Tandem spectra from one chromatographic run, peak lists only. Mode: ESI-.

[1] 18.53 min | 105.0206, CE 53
<peaks>
59.014/100
92.991/77
84.375/77
64.415/75
83.602/74
82.193/68
</peaks>

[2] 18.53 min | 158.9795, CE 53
<peaks>
102.990/100
130.984/60
88.583/44
113.348/42
108.605/38
79.401/35
80.766/34
69.370/33
</peaks>

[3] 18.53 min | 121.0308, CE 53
<peaks>
121.031/100
96.941/18
108.409/16
99.241/16
72.829/15
50.895/15
55.090/13
</peaks>

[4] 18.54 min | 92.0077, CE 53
<peaks>
62.092/100
73.265/91
59.634/83
56.227/80
58.310/72
</peaks>

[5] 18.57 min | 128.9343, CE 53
<peaks>
84.944/100
96.341/56
71.581/52
103.733/52
84.589/51
</peaks>

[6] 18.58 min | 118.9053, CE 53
<peaks>
81.520/100
112.226/81
82.134/80
73.567/79
90.601/78
66.505/77
50.146/74
</peaks>

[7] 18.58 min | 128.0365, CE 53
<peaks>
128.037/100
90.146/68
53.382/64
62.966/58
50.783/50
</peaks>

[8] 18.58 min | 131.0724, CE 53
<peaks>
131.073/100
85.066/100
128.560/65
69.120/59
97.404/52
85.384/51
62.350/50
54.521/49
</peaks>

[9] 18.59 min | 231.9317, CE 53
<peaks>
207.982/100
148.029/90
150.127/84
53.917/80
57.019/78
</peaks>

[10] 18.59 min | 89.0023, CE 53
<peaks>
71.014/100
87.009/60
72.993/24
</peaks>

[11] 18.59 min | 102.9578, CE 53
<peaks>
59.014/100
73.030/50
57.034/47
56.023/24
</peaks>

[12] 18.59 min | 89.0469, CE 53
<peaks>
71.014/100
87.009/76
72.993/18
</peaks>

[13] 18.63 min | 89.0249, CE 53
<peaks>
89.025/100
71.014/3
87.009/2
</peaks>

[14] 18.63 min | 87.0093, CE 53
<peaks>
87.009/100
72.469/22
56.382/20
72.524/20
53.412/18
58.803/17
55.250/17
57.708/16
</peaks>

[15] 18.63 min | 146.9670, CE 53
<peaks>
61.988/100
89.025/7
102.950/6
</peaks>

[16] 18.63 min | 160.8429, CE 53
<peaks>
160.844/100
73.030/60
111.283/21
58.254/21
72.904/21
149.539/20
90.613/20
81.213/19
115.514/19
60.528/19
59.852/19
</peaks>

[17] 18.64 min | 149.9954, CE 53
<peaks>
142.028/100
71.031/94
55.230/92
85.165/84
</peaks>

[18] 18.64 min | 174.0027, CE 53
<peaks>
61.988/100
89.025/6
123.151/5
141.018/5
85.092/5
</peaks>

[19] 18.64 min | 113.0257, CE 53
<peaks>
68.996/100
57.065/12
91.976/11
99.089/10
</peaks>

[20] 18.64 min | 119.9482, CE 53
<peaks>
61.988/100
72.917/12
72.112/12
52.413/12
</peaks>

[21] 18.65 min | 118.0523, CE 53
<peaks>
74.025/100
79.429/64
63.653/56
69.388/56
55.136/55
55.942/53
54.991/52
</peaks>

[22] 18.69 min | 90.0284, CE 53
<peaks>
90.028/100
86.985/5
80.312/4
</peaks>

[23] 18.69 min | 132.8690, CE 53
<peaks>
132.869/100
76.920/10
55.014/8
</peaks>

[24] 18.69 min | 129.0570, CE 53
<peaks>
84.944/100
117.151/45
110.975/41
78.080/39
56.065/38
</peaks>

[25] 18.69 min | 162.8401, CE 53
<peaks>
162.841/100
98.090/20
61.047/18
55.066/18
51.956/17
</peaks>

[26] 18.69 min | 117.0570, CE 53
<peaks>
99.927/100
73.030/51
117.057/35
</peaks>

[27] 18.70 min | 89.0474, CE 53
<peaks>
71.014/100
87.009/59
</peaks>

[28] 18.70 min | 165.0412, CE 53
<peaks>
141.763/100
136.392/83
99.045/79
65.214/76
60.976/69
</peaks>

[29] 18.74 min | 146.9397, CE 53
<peaks>
61.988/100
87.926/7
89.025/4
102.950/4
</peaks>

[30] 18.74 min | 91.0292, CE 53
<peaks>
91.030/100
71.895/42
84.767/40
50.824/35
53.686/33
</peaks>

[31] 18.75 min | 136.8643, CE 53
<peaks>
93.036/100
136.864/60
89.963/26
111.021/25
103.877/23
</peaks>

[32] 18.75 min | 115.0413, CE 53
<peaks>
91.974/100
94.981/94
103.560/88
101.502/82
78.609/79
53.001/78
</peaks>

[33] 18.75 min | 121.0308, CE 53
<peaks>
94.031/100
85.334/49
54.092/48
66.035/47
87.769/44
62.080/43
51.858/42
</peaks>

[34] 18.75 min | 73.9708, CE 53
<peaks>
66.069/100
60.697/96
63.206/91
61.780/90
</peaks>

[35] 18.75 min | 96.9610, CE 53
<peaks>
96.961/100
78.959/56
79.958/28
64.667/10
53.344/9
62.150/9
51.145/8
60.705/7
</peaks>

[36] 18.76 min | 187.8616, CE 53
<peaks>
73.331/100
82.653/97
84.606/94
130.270/94
55.820/92
</peaks>

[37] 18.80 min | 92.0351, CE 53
<peaks>
92.035/100
55.035/7
82.796/7
</peaks>

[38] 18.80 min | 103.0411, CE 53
<peaks>
103.041/100
59.014/92
73.030/77
57.034/47
61.975/25
</peaks>

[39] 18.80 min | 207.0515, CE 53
<peaks>
141.850/100
139.740/90
202.840/88
83.686/83
98.507/82
50.517/70
51.445/70
56.034/63
</peaks>

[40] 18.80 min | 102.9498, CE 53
<peaks>
59.014/100
73.029/75
57.034/49
58.063/27
</peaks>

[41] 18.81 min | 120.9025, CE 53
<peaks>
110.148/100
64.916/95
96.696/89
112.778/89
61.631/88
66.223/87
109.645/86
76.594/78
78.368/75
</peaks>

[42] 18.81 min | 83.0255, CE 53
<peaks>
83.026/100
78.816/38
63.722/35
</peaks>

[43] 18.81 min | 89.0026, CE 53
<peaks>
71.014/100
87.009/81
</peaks>

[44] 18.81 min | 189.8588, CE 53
<peaks>
101.769/100
162.187/82
159.367/81
170.751/78
59.434/75
73.702/71
</peaks>

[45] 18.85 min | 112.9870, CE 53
<peaks>
68.996/100
66.986/9
91.797/9
69.815/9
52.581/9
88.532/7
51.457/7
</peaks>

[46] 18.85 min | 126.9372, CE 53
<peaks>
82.947/100
66.614/15
63.449/15
58.149/15
</peaks>

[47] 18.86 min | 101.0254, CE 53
<peaks>
73.030/100
51.612/42
76.792/40
58.009/40
60.638/38
</peaks>

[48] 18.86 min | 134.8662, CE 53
<peaks>
134.867/100
62.749/8
89.025/8
61.052/8
55.886/8
89.521/7
52.437/6
</peaks>

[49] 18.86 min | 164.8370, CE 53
<peaks>
164.838/100
113.485/70
150.664/59
133.337/56
93.801/56
162.681/55
58.287/54
91.151/51
64.961/50
75.543/47
54.247/43
56.367/43
</peaks>

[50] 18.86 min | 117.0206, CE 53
<peaks>
99.927/100
73.030/41
71.050/39
</peaks>

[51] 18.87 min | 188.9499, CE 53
<peaks>
100.011/100
108.159/97
71.055/96
142.517/93
</peaks>

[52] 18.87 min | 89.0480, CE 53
<peaks>
71.014/100
87.010/71
</peaks>

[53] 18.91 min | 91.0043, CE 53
<peaks>
68.246/100
</peaks>

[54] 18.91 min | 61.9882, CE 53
<peaks>
61.988/100
</peaks>

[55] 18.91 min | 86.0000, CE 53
<peaks>
86.000/100
77.831/45
79.352/44
79.698/44
62.557/43
61.016/38
</peaks>

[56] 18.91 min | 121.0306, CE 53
<peaks>
121.031/100
121.072/22
</peaks>

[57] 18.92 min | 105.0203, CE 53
<peaks>
59.014/100
81.118/96
86.002/88
89.743/87
55.789/72
</peaks>

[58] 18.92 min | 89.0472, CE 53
<peaks>
71.014/100
87.009/68
</peaks>

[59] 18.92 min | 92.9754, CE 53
<peaks>
76.138/100
51.670/72
66.388/70
</peaks>

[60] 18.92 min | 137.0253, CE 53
<peaks>
93.035/100
91.975/22
82.968/15
</peaks>

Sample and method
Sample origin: Rattus norvegicus
Mass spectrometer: Thermo Q Exactive Orbitrap
Study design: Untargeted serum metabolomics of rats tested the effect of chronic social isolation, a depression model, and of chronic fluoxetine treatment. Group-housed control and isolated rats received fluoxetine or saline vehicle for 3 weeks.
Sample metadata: health: control (group housed); time: 3 weeks treatment; material: serum; treatment: vehicle (saline); chromatography: HILIC; SeQuant ZIC-HILIC (150 x 2.1mm,5um)
Project: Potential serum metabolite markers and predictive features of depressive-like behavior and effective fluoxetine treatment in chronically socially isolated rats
